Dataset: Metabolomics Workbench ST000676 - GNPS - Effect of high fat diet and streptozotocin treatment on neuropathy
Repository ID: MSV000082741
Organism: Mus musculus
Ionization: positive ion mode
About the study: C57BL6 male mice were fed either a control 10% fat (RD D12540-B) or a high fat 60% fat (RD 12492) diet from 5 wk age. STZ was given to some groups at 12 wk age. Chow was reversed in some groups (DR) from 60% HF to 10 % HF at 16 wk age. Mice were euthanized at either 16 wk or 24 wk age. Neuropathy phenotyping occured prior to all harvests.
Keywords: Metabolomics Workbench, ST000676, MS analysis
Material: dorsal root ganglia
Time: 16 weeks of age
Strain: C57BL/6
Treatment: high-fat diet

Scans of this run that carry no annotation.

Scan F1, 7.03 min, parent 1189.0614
# m/z	I(rel)
289.1510	89
614.3336	93
937.1080	75
993.6700	67
1050.1835	79
1087.3412	81
1120.3571	377
1120.6964	303
1173.2437	63
1177.7120	89
1178.0493	70
1183.3754	1000
1183.7158	949
1189.0604	92

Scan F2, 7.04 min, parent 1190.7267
# m/z	I(rel)
289.1523	84
614.3265	64
937.1325	53
1089.0035	58
1121.6700	69
1122.0275	318
1122.3698	70
1141.0243	71
1179.0382	66
1179.1033	54
1179.3811	84
1184.7318	119
1185.0568	1000
1185.3890	203

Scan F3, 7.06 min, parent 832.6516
# m/z	I(rel)
184.0736	175
633.5798	40
649.5222	23
773.4979	12
773.5226	17
774.6015	1000

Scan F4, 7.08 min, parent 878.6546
# m/z	I(rel)
184.0730	71
264.2687	162
600.6069	62
618.6212	243
636.6337	35
747.6146	82
780.6740	1000
796.5817	36
796.6044	46
798.6791	282
798.7245	53
820.6271	553
860.6322	30
878.6508	619

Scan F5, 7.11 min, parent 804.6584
# m/z	I(rel)
184.0728	109
619.5668	44
663.5715	20
703.5386	14
746.6058	1000
804.6538	219

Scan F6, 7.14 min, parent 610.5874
# m/z	I(rel)
59.0633	117
252.2688	73
264.2693	316
282.2777	35
328.3146	9
338.2696	12
339.2769	12
534.5176	24
562.5554	85
574.5552	224
575.4958	48
592.5659	714
593.5109	12
610.5864	1000

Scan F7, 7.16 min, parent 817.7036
# m/z	I(rel)
184.0740	197
592.5729	33
632.5521	42
632.5917	77
633.5847	46
702.5880	15
730.5518	30
741.6331	36
754.6061	21
754.6345	10
757.2190	15
759.6414	1000
782.6595	16
800.6548	37

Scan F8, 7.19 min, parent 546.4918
# m/z	I(rel)
195.0997	16
291.2336	15
338.3776	419
380.3868	120
380.4114	17
403.2338	47
408.4144	49
528.4778	812
529.3481	14
529.3838	144
546.4854	1000

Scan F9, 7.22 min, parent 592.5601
# m/z	I(rel)
109.0991	6
224.2406	8
236.2370	17
247.2472	11
252.2690	76
264.2706	325
282.2814	56
328.3241	25
544.5499	6
562.5519	86
574.4851	14
574.5552	228
590.6841	6
592.5687	1000

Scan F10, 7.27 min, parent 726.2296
# m/z	I(rel)
337.2639	87
337.2827	87
339.2893	1000
361.2625	30
388.2638	296
462.2953	283
585.5103	191
587.5544	115
683.4902	41

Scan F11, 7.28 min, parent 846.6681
# m/z	I(rel)
184.0735	103
661.6048	30
705.5823	12
788.6176	1000
846.6646	261

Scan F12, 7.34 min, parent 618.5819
# m/z	I(rel)
121.0963	5
250.2526	41
262.2544	241
264.2636	22
280.2576	17
280.2733	15
290.2943	19
338.3370	6
340.3928	13
588.5643	66
600.4728	8
600.5374	19
600.5764	203
618.5820	1000

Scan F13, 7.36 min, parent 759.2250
# m/z	I(rel)
184.0734	1000
264.2672	191
265.2720	184
266.2751	102
542.4642	58
559.5676	43
560.5654	84
576.5747	46
577.5699	92
578.5793	325
579.5775	137
596.5942	57
740.6299	710
741.6344	734

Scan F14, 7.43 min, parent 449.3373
# m/z	I(rel)
59.0621	351
419.2982	97
449.3432	1000

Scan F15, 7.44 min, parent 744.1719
# m/z	I(rel)
184.0744	175
339.2858	164
339.3058	60
340.2910	207
353.3106	106
354.3108	122
355.3072	46
366.2977	62
404.2886	73
405.2911	130
603.5060	211
603.5412	1000
603.5931	79
629.5497	61

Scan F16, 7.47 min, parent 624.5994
# m/z	I(rel)
59.0633	69
250.2521	69
252.2688	76
264.2690	258
282.2816	45
327.2486	38
353.2611	29
519.4385	24
547.4398	36
576.5681	98
588.5648	201
606.5816	779
607.3871	38
624.6071	1000

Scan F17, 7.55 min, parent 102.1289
# m/z	I(rel)
57.0691	11
58.0674	22
60.0475	1000
60.0843	235
74.0991	11
84.0810	27
102.1283	935

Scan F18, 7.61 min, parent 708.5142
# m/z	I(rel)
383.1390	6
439.2043	31
495.2661	126
551.3265	166
567.5637	14
607.3898	253
663.4529	563
708.5123	1000

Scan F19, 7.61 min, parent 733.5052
# m/z	I(rel)
71.0624	163
184.0731	89
339.2923	73
340.2925	163
341.2964	180
342.2981	75
369.3221	31
392.2852	35
393.2985	110
394.2984	112
395.2994	42
591.5753	31
592.5690	138
733.5135	1000

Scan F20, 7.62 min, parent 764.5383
# m/z	I(rel)
101.1078	26
102.1287	531
184.0731	50
262.2560	19
439.2078	36
495.2650	216
551.3284	262
579.5372	21
607.3912	377
663.4542	1000
762.1197	19

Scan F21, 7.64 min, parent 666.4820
# m/z	I(rel)
385.1465	56
440.2049	45
441.2131	144
442.2213	76
496.2688	196
497.2758	513
498.2788	542
552.3326	102
553.3356	392
554.3402	627
609.3967	371
610.4009	1000
630.6215	49
648.6313	268

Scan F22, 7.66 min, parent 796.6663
# m/z	I(rel)
250.2541	35
252.2702	21
264.2698	217
282.2775	18
598.5897	122
600.6076	25
616.5989	473
634.6124	84
655.5677	61
655.5984	13
737.5482	17
778.6564	1000
794.0649	12
796.6587	889

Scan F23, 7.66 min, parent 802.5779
# m/z	I(rel)
184.0741	162
264.2685	74
265.2728	71
339.2895	71
341.3062	85
602.5850	54
603.5875	85
604.5958	270
605.5485	182
621.6015	104
622.6075	346
623.5612	48
640.6226	247
784.6573	1000

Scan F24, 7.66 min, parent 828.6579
# m/z	I(rel)
184.0732	109
264.2714	57
265.2733	36
628.6060	41
629.6214	44
630.6088	150
647.6213	56
648.6263	672
649.6392	68
666.6390	1000
768.5250	285
810.6717	575
811.6815	83
811.7120	45

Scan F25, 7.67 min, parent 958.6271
# m/z	I(rel)
551.3358	77
551.3573	11
607.3956	178
663.4557	1000
663.5103	48
680.4741	297
680.5130	24
813.6494	40
958.6308	43

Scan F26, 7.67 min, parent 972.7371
# m/z	I(rel)
264.2694	111
630.6036	78
630.6204	305
630.6564	107
648.6450	119
730.5439	35
730.5783	69
954.7183	1000
972.7454	807

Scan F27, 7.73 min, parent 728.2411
# m/z	I(rel)
135.1141	27
155.0065	16
264.2687	16
292.2900	17
305.2910	35
337.2680	12
338.2174	12
339.2877	1000
390.2784	440
462.2912	64
587.5244	80
587.5462	228
589.5518	32
710.5682	138

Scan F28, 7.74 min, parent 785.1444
# m/z	I(rel)
252.2739	71
253.2724	99
264.2674	440
265.2722	433
266.2772	239
592.5890	110
602.5966	132
603.5875	348
604.5961	1000
605.6002	277
606.6193	148
621.6115	94
622.6069	468
623.6107	193

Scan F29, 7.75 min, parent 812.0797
# m/z	I(rel)
184.0720	899
264.2684	196
265.2724	129
602.5878	230
628.5743	200
630.6047	95
630.6258	91
631.6132	779
648.6216	148
649.6316	1000
752.5751	126
782.6369	91
782.6844	94
794.6376	131

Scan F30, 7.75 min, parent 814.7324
# m/z	I(rel)
86.0979	22
124.9999	65
184.0727	1000
185.0756	374
634.6116	20
652.6213	31
796.6781	193
812.0837	90
